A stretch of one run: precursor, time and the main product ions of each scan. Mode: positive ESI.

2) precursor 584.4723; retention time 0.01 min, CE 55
mz,intensity
274.816,79
242.642,100
106.477,75
104.400,80
96.587,74
53.603,62
53.110,66

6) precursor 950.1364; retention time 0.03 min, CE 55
mz,intensity
855.234,100
264.010,79
66.342,66

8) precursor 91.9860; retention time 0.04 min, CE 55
mz,intensity
85.537,82
84.779,94
77.736,100
54.219,78

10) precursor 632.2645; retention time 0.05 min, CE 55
mz,intensity
612.641,84
187.763,85
177.505,100
112.507,71
82.969,84
65.845,70
53.305,64

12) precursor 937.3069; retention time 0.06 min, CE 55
mz,intensity
846.340,87
735.416,83
547.498,87
438.264,76
432.197,73
303.929,100
100.932,73

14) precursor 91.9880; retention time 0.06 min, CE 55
mz,intensity
83.625,97
78.421,83
75.119,100
62.089,80
61.130,87
58.701,97

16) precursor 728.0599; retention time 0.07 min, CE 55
mz,intensity
519.140,89
460.239,89
349.770,100
218.175,82
170.195,80
161.110,81
149.882,77
86.117,78

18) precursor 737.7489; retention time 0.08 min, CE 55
mz,intensity
385.400,96
275.902,100
230.088,99
85.109,73

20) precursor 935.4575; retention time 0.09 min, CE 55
mz,intensity
470.975,89
438.490,84
172.313,100

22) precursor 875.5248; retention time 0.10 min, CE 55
mz,intensity
618.582,100
612.075,99
582.044,93
391.881,81
370.669,85
296.104,77
193.129,89
117.954,68
100.087,83
76.902,73

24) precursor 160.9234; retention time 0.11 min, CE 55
mz,intensity
131.812,94
115.632,94
113.120,86
106.471,97
97.403,97
85.622,94
79.062,100
68.921,91
59.629,70
55.662,85

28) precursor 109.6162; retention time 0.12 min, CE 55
mz,intensity
88.471,95
82.933,100
73.329,92

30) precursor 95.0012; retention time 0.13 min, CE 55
mz,intensity
89.104,88
72.052,94
64.412,84
63.356,100
56.151,85

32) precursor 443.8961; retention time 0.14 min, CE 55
mz,intensity
332.918,100
111.051,92
81.915,70
81.012,87

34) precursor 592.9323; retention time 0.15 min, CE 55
mz,intensity
412.973,96
191.105,83
179.453,88
136.363,85
133.522,87
127.550,77
125.672,83
124.282,100
65.204,97
50.067,75

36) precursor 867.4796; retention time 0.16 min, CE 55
mz,intensity
530.962,94
436.405,94
257.885,100
204.257,84
188.222,88
121.909,86

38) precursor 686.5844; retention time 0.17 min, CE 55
mz,intensity
652.301,100
629.862,69
516.819,77
491.510,75
281.035,63
254.799,69
165.161,74
124.007,68
85.909,61

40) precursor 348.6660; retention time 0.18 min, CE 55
mz,intensity
261.558,100
186.913,92
138.898,83
132.605,86
114.754,87
99.961,87
92.321,89
80.263,88
63.254,86
53.325,75

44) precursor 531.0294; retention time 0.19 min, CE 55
mz,intensity
373.654,91
354.375,99
311.078,88
265.116,90
162.165,100
104.046,85
91.926,87
50.073,65

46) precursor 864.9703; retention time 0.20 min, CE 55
mz,intensity
812.385,86
546.101,100
354.356,81
298.788,73
238.997,81
211.793,85
205.861,78
72.026,81
60.047,61

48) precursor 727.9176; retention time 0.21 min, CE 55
mz,intensity
401.655,93
376.171,100
177.909,90
172.178,88
59.975,71
58.993,72

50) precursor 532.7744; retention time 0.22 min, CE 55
mz,intensity
346.775,100
239.703,91
148.657,100
131.338,85
127.397,84
126.173,93
114.282,96
98.844,89
86.227,90
71.752,97

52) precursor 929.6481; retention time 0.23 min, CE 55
mz,intensity
200.572,87
152.226,90
99.566,100
84.496,83

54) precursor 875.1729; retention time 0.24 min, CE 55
mz,intensity
246.721,84
230.575,100
198.718,90
174.858,82
163.626,93
138.474,91
97.225,94
89.016,85
73.544,90
71.232,82

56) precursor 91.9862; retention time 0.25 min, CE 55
mz,intensity
86.653,100
69.311,93
61.217,85

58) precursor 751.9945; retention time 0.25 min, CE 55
mz,intensity
332.836,91
322.836,81
260.211,100
58.059,71

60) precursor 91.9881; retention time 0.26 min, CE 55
mz,intensity
80.017,100
79.351,96
54.212,93

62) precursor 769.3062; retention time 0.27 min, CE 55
mz,intensity
689.836,100
513.497,99
308.697,93
301.998,85

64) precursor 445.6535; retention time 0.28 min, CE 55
mz,intensity
394.705,97
158.901,94
115.754,100
88.648,91
72.715,82
69.722,82

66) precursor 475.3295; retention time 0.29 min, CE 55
mz,intensity
315.142,100
302.965,75
174.843,74
154.585,80
108.453,68
106.691,75
90.286,73
57.858,64
57.853,56

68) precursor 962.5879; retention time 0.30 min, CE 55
mz,intensity
653.931,100
361.890,74
115.028,67
84.388,65
72.346,64
71.173,84

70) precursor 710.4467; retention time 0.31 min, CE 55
mz,intensity
658.086,94
643.394,93
637.139,91
580.129,89
404.334,93
343.712,82
256.007,80
199.916,100
175.894,82
108.933,81

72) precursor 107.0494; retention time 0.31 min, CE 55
mz,intensity
90.763,86
77.536,100
66.150,87
63.732,81
53.879,81
51.171,70
50.255,74

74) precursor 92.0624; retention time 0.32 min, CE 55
mz,intensity
89.047,100
72.780,78
55.532,91

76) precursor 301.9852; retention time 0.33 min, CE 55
mz,intensity
161.936,94
146.547,100
99.920,95
52.887,88

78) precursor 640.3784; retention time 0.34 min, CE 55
mz,intensity
288.657,100
133.663,81
95.318,79
85.577,78
61.062,72
51.304,75

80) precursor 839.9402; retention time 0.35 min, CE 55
mz,intensity
569.357,89
338.573,84
102.365,87
74.085,100

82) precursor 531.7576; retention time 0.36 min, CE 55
mz,intensity
187.109,83
172.167,100
142.561,69
119.198,75
96.718,73

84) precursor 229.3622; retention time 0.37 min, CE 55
mz,intensity
151.532,99
141.251,100
94.575,97
60.635,85
55.536,84

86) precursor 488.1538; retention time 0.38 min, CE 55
mz,intensity
471.890,86
396.483,93
107.841,100
80.166,77
62.031,76
60.161,74
59.382,72

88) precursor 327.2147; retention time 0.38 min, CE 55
mz,intensity
189.619,94
119.390,93
87.978,100
69.652,77
56.202,73
53.287,95
51.350,84
51.277,68

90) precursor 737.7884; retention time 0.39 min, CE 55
mz,intensity
417.806,100
409.864,84
124.916,83
111.861,95
53.957,71

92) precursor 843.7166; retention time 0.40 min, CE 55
mz,intensity
563.503,100
443.126,94
425.435,83
280.116,81
112.886,67

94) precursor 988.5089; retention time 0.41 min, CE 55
mz,intensity
826.199,100
826.040,82
173.139,69
125.592,72
119.720,71

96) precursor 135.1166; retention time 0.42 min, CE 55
mz,intensity
114.141,97
83.531,100
59.460,82

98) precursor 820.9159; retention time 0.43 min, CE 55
mz,intensity
515.294,93
371.674,92
200.871,84
109.947,100
100.907,84

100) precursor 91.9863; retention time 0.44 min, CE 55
mz,intensity
80.509,92
80.134,92
74.876,100
73.567,94
61.919,95

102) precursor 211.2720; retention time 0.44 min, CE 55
mz,intensity
172.378,90
128.462,85
97.183,90
86.404,87
84.639,77
74.258,86
74.167,89
67.768,73
65.235,100
52.636,81

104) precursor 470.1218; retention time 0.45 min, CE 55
mz,intensity
219.349,100
157.330,85
130.273,93
128.237,95
72.317,93
68.887,81
63.989,75
59.750,74
57.622,71

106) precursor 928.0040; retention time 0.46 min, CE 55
mz,intensity
609.453,100
359.748,90
256.138,86
79.966,72

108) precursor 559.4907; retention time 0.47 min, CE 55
mz,intensity
541.453,100
417.783,88
274.160,84
158.892,79
108.035,87

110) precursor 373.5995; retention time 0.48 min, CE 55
mz,intensity
315.401,96
259.749,100
180.500,86
165.361,78
152.998,89
95.762,92
53.075,73

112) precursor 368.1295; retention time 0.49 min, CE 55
mz,intensity
299.127,95
186.751,97
179.309,100
121.658,94
90.483,85
83.657,82
67.589,83
66.798,88
62.146,83

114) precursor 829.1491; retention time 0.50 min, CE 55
mz,intensity
614.022,92
325.694,75
254.871,100
216.342,90
117.801,92
113.239,76
102.279,75
91.543,75
85.139,83

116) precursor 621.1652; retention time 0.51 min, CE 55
mz,intensity
490.594,100
486.695,76
475.782,81
100.008,70
98.124,70
75.071,67

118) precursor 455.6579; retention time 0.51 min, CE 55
mz,intensity
422.758,100
412.949,91
182.686,87
104.771,78
102.769,76
63.532,80
56.381,79

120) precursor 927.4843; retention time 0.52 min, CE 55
mz,intensity
915.212,100
880.579,82
707.794,79
336.170,83
150.187,70

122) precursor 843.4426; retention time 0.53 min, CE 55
mz,intensity
296.394,100
232.401,93
145.609,98
115.903,88
94.105,95
76.212,85
64.311,94

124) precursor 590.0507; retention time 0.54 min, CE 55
mz,intensity
521.372,78
440.112,100
399.191,94
262.047,92
242.825,83

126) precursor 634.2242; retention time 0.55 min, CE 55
mz,intensity
192.099,100
171.810,98
122.881,100
75.965,85
59.092,93
51.003,78

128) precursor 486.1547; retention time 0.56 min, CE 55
mz,intensity
141.730,100
75.139,70
61.844,80
59.519,80
56.088,72
50.481,86

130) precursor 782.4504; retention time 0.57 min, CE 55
mz,intensity
753.116,93
462.271,100
186.010,78
66.091,79
57.971,80

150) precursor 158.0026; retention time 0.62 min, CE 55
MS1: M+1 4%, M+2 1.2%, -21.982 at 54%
mz,intensity
146.961,5
128.951,8
125.002,49
106.992,21
97.008,100
90.948,8
78.998,30
72.938,22
71.930,4
55.935,39

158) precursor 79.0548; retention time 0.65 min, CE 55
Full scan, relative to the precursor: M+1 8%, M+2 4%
mz,intensity
79.055,100
77.039,5
75.936,1
63.999,5
61.011,2
56.966,4
55.019,2
53.039,34
51.024,5
50.016,1

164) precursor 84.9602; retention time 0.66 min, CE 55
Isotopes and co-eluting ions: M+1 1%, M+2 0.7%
mz,intensity
84.960,68
71.952,33
67.055,14
65.039,2
57.071,4
57.034,1
56.966,100
55.055,2

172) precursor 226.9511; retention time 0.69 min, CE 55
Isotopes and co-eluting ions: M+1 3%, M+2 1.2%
mz,intensity
90.977,100

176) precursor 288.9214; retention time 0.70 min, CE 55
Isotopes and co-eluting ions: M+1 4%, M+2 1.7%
mz,intensity
90.977,100
64.978,3

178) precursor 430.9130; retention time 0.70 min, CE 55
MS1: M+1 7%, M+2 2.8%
mz,intensity
158.964,4
90.977,100

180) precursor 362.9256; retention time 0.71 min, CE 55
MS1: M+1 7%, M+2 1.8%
mz,intensity
90.977,100

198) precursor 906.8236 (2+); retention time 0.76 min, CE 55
mz,intensity
362.926,3
227.954,2
226.951,82
159.967,2
158.964,100

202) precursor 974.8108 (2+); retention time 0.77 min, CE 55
mz,intensity
430.913,2
362.925,6
294.938,1
227.954,3
226.951,100
159.967,2
158.964,96

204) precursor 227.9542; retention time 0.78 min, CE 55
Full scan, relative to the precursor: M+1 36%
mz,intensity
91.980,3
90.977,100
62.983,1

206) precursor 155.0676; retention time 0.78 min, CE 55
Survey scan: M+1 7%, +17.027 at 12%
mz,intensity
85.297,95
60.961,100

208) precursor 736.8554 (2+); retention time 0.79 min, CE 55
mz,intensity
227.954,2
226.951,61
159.967,2
158.964,100

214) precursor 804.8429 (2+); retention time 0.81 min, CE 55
mz,intensity
362.925,1
227.954,2
226.951,82
159.967,2
158.964,100

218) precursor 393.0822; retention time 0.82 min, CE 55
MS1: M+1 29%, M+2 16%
mz,intensity
189.008,100
177.020,85
143.816,93
129.943,89

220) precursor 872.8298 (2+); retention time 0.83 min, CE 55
mz,intensity
362.925,3
294.938,1
227.954,3
226.951,100
159.967,2
158.964,97

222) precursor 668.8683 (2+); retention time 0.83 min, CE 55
mz,intensity
227.954,1
226.951,50
159.967,2
158.964,100

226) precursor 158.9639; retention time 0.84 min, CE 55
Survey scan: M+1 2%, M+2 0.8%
mz,intensity
101.060,7
96.067,5
90.977,100
68.997,4
64.978,8
60.082,6
55.898,4
55.055,9

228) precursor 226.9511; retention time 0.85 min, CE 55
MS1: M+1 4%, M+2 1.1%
mz,intensity
176.788,2
115.769,2
90.977,100
84.926,2
75.198,2
68.716,2
67.438,2
57.438,2

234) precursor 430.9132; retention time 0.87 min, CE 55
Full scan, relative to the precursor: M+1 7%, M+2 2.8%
mz,intensity
158.964,5
90.977,100

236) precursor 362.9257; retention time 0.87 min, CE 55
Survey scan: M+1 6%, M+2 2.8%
mz,intensity
90.977,100

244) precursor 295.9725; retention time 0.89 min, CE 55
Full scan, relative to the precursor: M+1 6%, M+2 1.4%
mz,intensity
283.030,9
266.998,12
227.022,3
225.044,4
161.001,1
159.998,100
91.058,10
90.977,8
73.047,5
64.978,2

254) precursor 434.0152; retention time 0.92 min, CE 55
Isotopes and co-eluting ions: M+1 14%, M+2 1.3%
mz,intensity
161.002,2
159.998,100

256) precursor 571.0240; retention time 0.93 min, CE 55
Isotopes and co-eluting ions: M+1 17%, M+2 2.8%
mz,intensity
161.001,2
159.998,100

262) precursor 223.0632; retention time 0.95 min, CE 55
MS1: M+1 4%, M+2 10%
mz,intensity
214.985,7
210.011,10
209.011,100
207.032,8
169.034,16
151.155,3
93.070,16
91.058,74
75.027,5
73.047,45

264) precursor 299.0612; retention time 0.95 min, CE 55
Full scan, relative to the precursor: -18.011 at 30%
mz,intensity
285.027,36
284.029,27
283.029,30
268.997,49
267.999,35
266.997,32
161.001,35
159.998,100
91.058,94
73.047,35

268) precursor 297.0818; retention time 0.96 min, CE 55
mz,intensity
283.030,8
268.000,3
266.999,14
227.022,1
225.042,4
223.028,1
161.001,2
159.998,100
91.058,11
73.047,7

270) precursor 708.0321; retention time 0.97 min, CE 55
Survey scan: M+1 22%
mz,intensity
161.002,3
159.998,100

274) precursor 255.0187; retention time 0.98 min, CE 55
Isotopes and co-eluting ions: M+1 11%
mz,intensity
255.018,11
231.019,25
203.024,100
194.024,28
176.013,78
139.018,9
121.008,7
97.008,36
78.998,10
55.019,19

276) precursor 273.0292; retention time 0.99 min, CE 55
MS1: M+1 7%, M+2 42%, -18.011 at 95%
mz,intensity
273.029,74
255.018,13
231.019,26
203.024,100
194.024,34
176.013,72
148.018,8
121.007,6
97.008,32
55.019,19

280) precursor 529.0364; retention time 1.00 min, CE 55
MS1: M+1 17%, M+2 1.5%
mz,intensity
392.027,5
295.013,3
273.029,4
161.001,3
159.998,100

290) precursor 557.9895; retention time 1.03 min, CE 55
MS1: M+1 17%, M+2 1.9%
mz,intensity
347.961,4
289.969,9
258.939,2
251.949,2
250.946,34
249.938,3
233.943,2
161.001,3
159.998,100
144.003,35

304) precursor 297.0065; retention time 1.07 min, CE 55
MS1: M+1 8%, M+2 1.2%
mz,intensity
284.031,1
283.029,13
267.998,2
266.999,19
225.042,5
223.027,2
161.001,2
159.998,100
91.058,15
73.047,10

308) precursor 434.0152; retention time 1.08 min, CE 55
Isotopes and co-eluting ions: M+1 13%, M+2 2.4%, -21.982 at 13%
mz,intensity
161.002,3
159.998,100

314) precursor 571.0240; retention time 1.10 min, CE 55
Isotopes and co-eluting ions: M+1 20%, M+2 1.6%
mz,intensity
161.001,2
159.998,100

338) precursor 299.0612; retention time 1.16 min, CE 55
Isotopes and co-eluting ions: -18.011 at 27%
mz,intensity
299.061,28
285.029,44
284.031,47
283.030,35
268.996,64
267.999,44
266.997,39
136.062,55
91.058,100
73.047,49

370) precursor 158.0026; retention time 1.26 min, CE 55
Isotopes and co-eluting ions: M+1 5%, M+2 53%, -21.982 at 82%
mz,intensity
128.951,5
125.002,46
120.024,4
106.992,20
97.008,100
95.049,3
90.948,6
78.998,23
72.938,10
55.935,23

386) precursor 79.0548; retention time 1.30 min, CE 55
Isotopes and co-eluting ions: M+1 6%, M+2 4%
mz,intensity
79.055,100
77.039,4
63.998,9
62.019,1
61.011,3
55.019,2
54.043,1
53.039,34
51.024,4
50.016,1

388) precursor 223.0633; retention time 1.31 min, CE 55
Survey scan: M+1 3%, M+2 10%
mz,intensity
214.985,6
210.012,15
209.011,100
207.030,16
196.975,6
169.035,8
147.169,5
93.070,15
91.058,62
73.047,40

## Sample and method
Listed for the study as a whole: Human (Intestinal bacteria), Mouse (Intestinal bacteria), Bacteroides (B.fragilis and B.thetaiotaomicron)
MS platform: Thermo Q-Exactive HF
Study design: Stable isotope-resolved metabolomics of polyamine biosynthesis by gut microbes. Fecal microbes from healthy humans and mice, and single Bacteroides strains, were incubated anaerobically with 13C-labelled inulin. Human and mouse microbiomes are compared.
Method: Fmoc-derivatization-LC-HRMS
Material: microbial cells
Time: 24 h
Treatment: 13C-labelled inulin tracer
Project: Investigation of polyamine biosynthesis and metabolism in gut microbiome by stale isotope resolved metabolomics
